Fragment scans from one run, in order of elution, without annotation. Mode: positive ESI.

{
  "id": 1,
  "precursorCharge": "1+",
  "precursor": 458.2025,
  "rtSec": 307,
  "mz_values": [423.1714, 184.0737, 345.1339, 391.1393, 405.1550, 363.1449, 104.1072, 377.1609, 373.1287, 409.1513, 299.1281, 363.1067, 317.1389, 331.1183, 303.1232, 285.1124, 377.1230, 313.1075],
  "intensity_values": [100.0, 84.6, 80.2, 73.8, 70.7, 69.5, 68.2, 53.2, 52.9, 52.1, 51.6, 50.6, 46.8, 45.4, 45.0, 42.8, 42.5, 42.5]
}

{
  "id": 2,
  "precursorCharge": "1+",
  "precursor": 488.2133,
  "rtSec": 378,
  "mz_values": [421.1492, 393.1548, 361.1285, 315.1230, 375.1440, 439.1654, 453.1774, 343.1180, 333.1337, 301.1072, 379.1390, 403.1351, 273.1123, 389.1210, 319.1181, 287.1280, 435.1607, 347.1496],
  "intensity_values": [100.0, 83.1, 81.7, 70.8, 68.7, 65.6, 60.4, 60.4, 58.9, 57.4, 54.8, 54.3, 54.2, 52.4, 50.9, 48.9, 45.6, 44.9]
}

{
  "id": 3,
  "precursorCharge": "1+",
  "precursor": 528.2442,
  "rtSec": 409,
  "mz_values": [401.1217, 461.1935, 433.1400, 479.1521, 383.1514, 341.1390, 401.1614, 327.1234, 415.1826, 373.1274, 443.1752, 373.1690, 355.1541, 369.1332, 493.1700, 341.1017, 479.2090, 281.1176],
  "intensity_values": [100.0, 90.7, 90.7, 89.2, 88.7, 81.0, 80.5, 78.4, 78.3, 76.2, 75.8, 74.4, 72.5, 72.5, 72.5, 72.2, 71.9, 69.0]
}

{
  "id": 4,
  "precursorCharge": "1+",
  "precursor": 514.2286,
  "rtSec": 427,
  "mz_values": [447.1656, 387.1437, 419.1740, 465.1827, 359.1494, 327.1228, 405.1566, 341.1387, 479.1904, 369.1329, 345.1336, 401.1592, 415.1373, 355.1175, 299.1279, 184.0735, 313.1438, 285.1121],
  "intensity_values": [100.0, 92.1, 83.9, 82.6, 72.4, 72.4, 66.4, 65.7, 64.2, 58.5, 57.2, 56.9, 56.4, 55.4, 54.9, 53.0, 52.7, 52.2]
}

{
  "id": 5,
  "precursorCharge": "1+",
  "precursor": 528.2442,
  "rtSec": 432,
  "mz_values": [401.1644, 461.1892, 383.1490, 341.1391, 479.2043, 373.1276, 327.1231, 433.1471, 341.1021, 443.1722, 295.1324, 323.1272, 429.1592, 313.1073, 369.1334, 401.1121, 285.1125, 355.1172],
  "intensity_values": [100.0, 98.0, 96.9, 92.9, 91.4, 79.9, 79.0, 78.7, 75.7, 75.3, 71.7, 69.2, 69.1, 68.8, 68.4, 68.2, 66.7, 65.9]
}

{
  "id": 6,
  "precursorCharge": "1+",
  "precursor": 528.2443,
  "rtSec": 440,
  "mz_values": [104.1071, 401.1637, 496.2903, 341.1391, 383.1490, 433.1954, 461.1879, 323.1279, 313.1070, 479.1525, 341.1018, 415.1802, 429.1565, 373.1273, 355.1544, 493.2131, 327.1227, 369.1333],
  "intensity_values": [100.0, 82.3, 69.3, 60.9, 59.4, 58.1, 57.8, 52.2, 49.4, 48.7, 48.6, 48.3, 48.1, 47.4, 47.0, 46.5, 46.0, 45.4]
}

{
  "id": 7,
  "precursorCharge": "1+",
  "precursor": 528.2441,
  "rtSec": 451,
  "mz_values": [461.1854, 401.1622, 341.1400, 433.1933, 419.1775, 383.1493, 479.2045, 313.1084, 327.1240, 429.1554, 447.1710, 415.1786, 313.1450, 387.1444, 373.1290, 299.1290, 369.1341, 355.1553],
  "intensity_values": [100.0, 91.8, 81.4, 79.1, 77.9, 75.6, 69.7, 68.4, 66.0, 64.1, 64.1, 63.9, 63.4, 63.0, 62.3, 59.9, 55.6, 54.5]
}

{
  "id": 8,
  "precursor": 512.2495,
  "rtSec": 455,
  "mz_values": [445.1950, 463.1470, 385.1659, 477.2212, 417.2016, 339.1598, 385.1272, 357.1332, 297.1123, 367.1565, 325.1437, 403.1320, 357.1702, 463.2032, 417.1454, 297.1490, 399.1864, 269.1174],
  "intensity_values": [100.0, 91.0, 80.9, 75.0, 73.8, 73.7, 71.3, 70.3, 69.1, 67.4, 64.5, 64.5, 64.3, 63.8, 62.5, 61.3, 60.8, 60.8]
}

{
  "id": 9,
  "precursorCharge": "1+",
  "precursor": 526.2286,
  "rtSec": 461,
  "mz_values": [477.1714, 371.1495, 431.1669, 311.1281, 399.1388, 417.1517, 459.1537, 353.1382, 445.1431, 339.1229, 325.1437, 491.1794, 449.1812, 399.1900, 385.1242, 385.1700, 343.1551, 283.1328],
  "intensity_values": [100.0, 82.6, 81.0, 75.9, 75.3, 73.1, 72.9, 72.4, 70.3, 69.5, 62.9, 61.6, 60.4, 58.5, 53.9, 53.9, 53.4, 52.1]
}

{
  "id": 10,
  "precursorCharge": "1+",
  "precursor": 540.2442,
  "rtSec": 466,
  "mz_values": [473.1790, 413.1599, 445.1872, 491.2000, 113.0234, 385.1652, 505.1993, 325.1436, 381.1323, 353.1383, 311.1278, 265.1223, 431.1773, 371.1494, 367.1542, 339.1223, 459.1617, 107.0857],
  "intensity_values": [100.0, 78.8, 76.1, 74.6, 67.1, 65.1, 63.4, 59.0, 58.1, 56.6, 56.3, 53.6, 51.5, 51.4, 50.5, 49.9, 48.8, 46.9]
}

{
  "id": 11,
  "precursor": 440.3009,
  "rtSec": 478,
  "mz_values": [440.3017, 391.1768, 373.1656, 405.1920, 345.1707, 313.1442, 391.1377, 331.1549, 285.1489, 327.1598, 236.1497, 331.1180, 363.1438, 285.1127, 423.2122, 363.1820, 299.1646, 359.1494],
  "intensity_values": [100.0, 29.3, 24.4, 22.7, 22.0, 18.2, 17.4, 15.1, 15.0, 14.4, 14.3, 14.0, 12.9, 12.8, 12.7, 12.1, 11.8, 11.7]
}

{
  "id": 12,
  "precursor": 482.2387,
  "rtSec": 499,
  "mz_values": [482.2430, 433.1938, 415.1758, 355.1558, 387.1822, 327.1605, 447.2002, 373.1671, 295.1342, 401.1612, 369.1718, 309.1497, 313.1449, 373.1284, 341.1398, 433.1453, 267.1389, 337.1447],
  "intensity_values": [100.0, 53.9, 46.3, 45.4, 42.0, 36.3, 36.1, 33.4, 32.4, 29.0, 27.9, 27.5, 26.8, 26.4, 26.2, 25.1, 24.3, 23.8]
}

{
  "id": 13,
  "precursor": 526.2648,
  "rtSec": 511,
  "mz_values": [459.2083, 399.1856, 477.1600, 477.2162, 339.1594, 417.1451, 491.2337, 371.1461, 109.0650, 399.1341, 381.1706, 431.2182, 311.1277, 357.1328, 367.1543, 427.1794, 339.1227, 353.1770],
  "intensity_values": [100.0, 83.0, 72.3, 68.6, 65.3, 64.3, 62.0, 59.3, 55.6, 54.3, 53.5, 53.1, 52.5, 50.4, 49.8, 49.6, 48.1, 47.4]
}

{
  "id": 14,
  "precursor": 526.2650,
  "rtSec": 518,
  "mz_values": [459.2082, 339.1597, 477.1619, 399.1873, 311.1278, 427.1783, 491.2358, 367.1542, 403.1785, 417.1454, 477.2176, 431.2175, 385.1653, 399.1431, 371.1481, 325.1439, 283.1329, 417.2023],
  "intensity_values": [100.0, 85.9, 82.3, 74.7, 63.7, 60.4, 59.5, 58.9, 58.9, 58.6, 57.1, 56.5, 55.3, 55.2, 55.0, 54.7, 53.5, 53.5]
}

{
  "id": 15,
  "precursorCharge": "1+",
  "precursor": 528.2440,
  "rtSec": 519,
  "mz_values": [479.1916, 341.1389, 419.1730, 447.1630, 369.1325, 401.1564, 387.1435, 327.1228, 461.1709, 299.1280, 313.1438, 359.1490, 373.1659, 109.0650, 309.1121, 355.1543, 167.0708, 355.1175],
  "intensity_values": [100.0, 78.9, 68.8, 66.9, 64.1, 62.6, 61.4, 59.8, 55.1, 55.0, 50.6, 48.9, 47.8, 45.7, 45.7, 45.1, 42.0, 41.9]
}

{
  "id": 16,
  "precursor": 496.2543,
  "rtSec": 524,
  "mz_values": [369.1706, 447.2152, 429.1946, 401.2021, 341.1384, 447.1500, 387.1427, 387.1812, 309.1488, 281.1169, 327.1229, 341.1752, 369.1322, 355.1541, 313.1435, 119.0854, 397.1680, 419.1622],
  "intensity_values": [100.0, 87.7, 86.1, 75.9, 74.7, 72.2, 71.2, 70.8, 69.8, 67.7, 65.7, 62.9, 62.0, 61.4, 60.2, 57.1, 56.2, 56.1]
}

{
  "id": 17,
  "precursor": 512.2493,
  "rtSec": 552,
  "mz_values": [463.1947, 403.1751, 385.1647, 431.1680, 325.1435, 371.1491, 417.1896, 445.1765, 343.1543, 104.1071, 353.1382, 357.1697, 297.1486, 283.1328, 311.1278, 477.2018, 184.0735, 119.0857],
  "intensity_values": [100.0, 87.1, 80.4, 78.7, 66.0, 63.1, 60.4, 58.3, 58.0, 55.2, 53.5, 52.9, 50.5, 49.9, 48.9, 46.0, 44.7, 44.6]
}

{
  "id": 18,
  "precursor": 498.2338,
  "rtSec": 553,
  "mz_values": [449.1711, 184.0734, 389.1591, 104.1070, 329.1384, 417.1466, 357.1330, 371.1862, 311.1276, 371.1479, 431.2181, 343.1537, 403.1698, 297.1122, 283.1327, 301.1436, 339.1600, 421.1843],
  "intensity_values": [100.0, 97.3, 68.8, 61.8, 61.6, 59.2, 56.0, 53.5, 52.5, 51.7, 50.4, 49.7, 45.4, 43.9, 42.7, 41.4, 40.1, 39.8]
}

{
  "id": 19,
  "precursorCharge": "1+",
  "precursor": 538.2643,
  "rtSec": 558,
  "mz_values": [489.2145, 429.1925, 107.0857, 411.1802, 443.2055, 133.1012, 135.0807, 119.0857, 93.0700, 157.1018, 457.1818, 379.1508, 173.0962, 351.1591, 81.0701, 109.0650, 105.0700, 121.1013],
  "intensity_values": [100.0, 63.9, 62.8, 62.3, 58.5, 57.7, 55.0, 53.5, 50.3, 44.7, 43.5, 42.4, 41.9, 41.8, 41.7, 41.3, 40.5, 39.7]
}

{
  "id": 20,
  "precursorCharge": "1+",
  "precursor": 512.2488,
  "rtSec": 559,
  "mz_values": [463.1955, 403.1748, 431.1661, 385.1619, 371.1491, 343.1538, 445.1778, 325.1437, 184.0736, 311.1276, 417.1892, 353.1382, 357.1696, 104.1071, 297.1491, 413.1508, 283.1326, 435.2043],
  "intensity_values": [100.0, 76.8, 62.1, 60.2, 57.2, 57.0, 56.1, 55.5, 54.8, 52.8, 51.4, 45.6, 45.5, 42.2, 40.1, 40.0, 39.3, 38.9]
}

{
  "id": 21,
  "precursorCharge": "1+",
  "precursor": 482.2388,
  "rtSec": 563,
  "mz_values": [102.0550, 450.2680, 93.0700, 131.0856, 91.0543, 119.0857, 433.1801, 117.0699, 79.0545, 105.0700, 373.1648, 81.0701, 95.0856, 145.1013, 133.1012, 184.0733, 121.1013, 482.2443],
  "intensity_values": [100.0, 95.8, 88.5, 87.6, 84.3, 78.7, 78.4, 73.7, 73.3, 70.2, 69.3, 68.1, 67.3, 67.3, 63.8, 63.8, 61.6, 59.2]
}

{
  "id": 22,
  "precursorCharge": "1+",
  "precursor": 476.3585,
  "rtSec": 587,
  "mz_values": [476.3578, 95.0856, 427.2082, 119.0858, 133.1011, 93.0700, 107.0857, 81.0702, 121.1013, 109.1013, 409.2029, 123.0807, 161.0961, 105.0701, 104.1070, 381.2108, 109.0649, 173.0963],
  "intensity_values": [100.0, 12.1, 10.8, 10.3, 9.4, 9.2, 9.0, 9.0, 8.3, 7.7, 7.5, 7.3, 7.1, 7.1, 6.8, 6.7, 6.7, 6.6]
}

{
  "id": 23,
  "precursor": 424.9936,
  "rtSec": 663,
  "mz_values": [424.9942, 296.2224, 109.1014, 156.1016, 133.1014, 95.0858, 254.2126, 154.1591, 145.1017, 193.9008, 89.0598, 209.1329, 114.0728, 81.0697, 82.9183, 159.1162, 106.0977],
  "intensity_values": [100.0, 15.3, 11.2, 10.2, 9.2, 8.9, 8.6, 8.0, 7.0, 6.9, 6.7, 6.5, 6.1, 5.8, 5.6, 5.4, 4.9]
}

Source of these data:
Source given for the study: Ocean Environmental Samples
MS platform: Q Exactive
Method: Q Exactive
Setting: ocean, CCE P2107 cruise
Data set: 220420 CCEP2107JA EnvMetabOrbi
Repository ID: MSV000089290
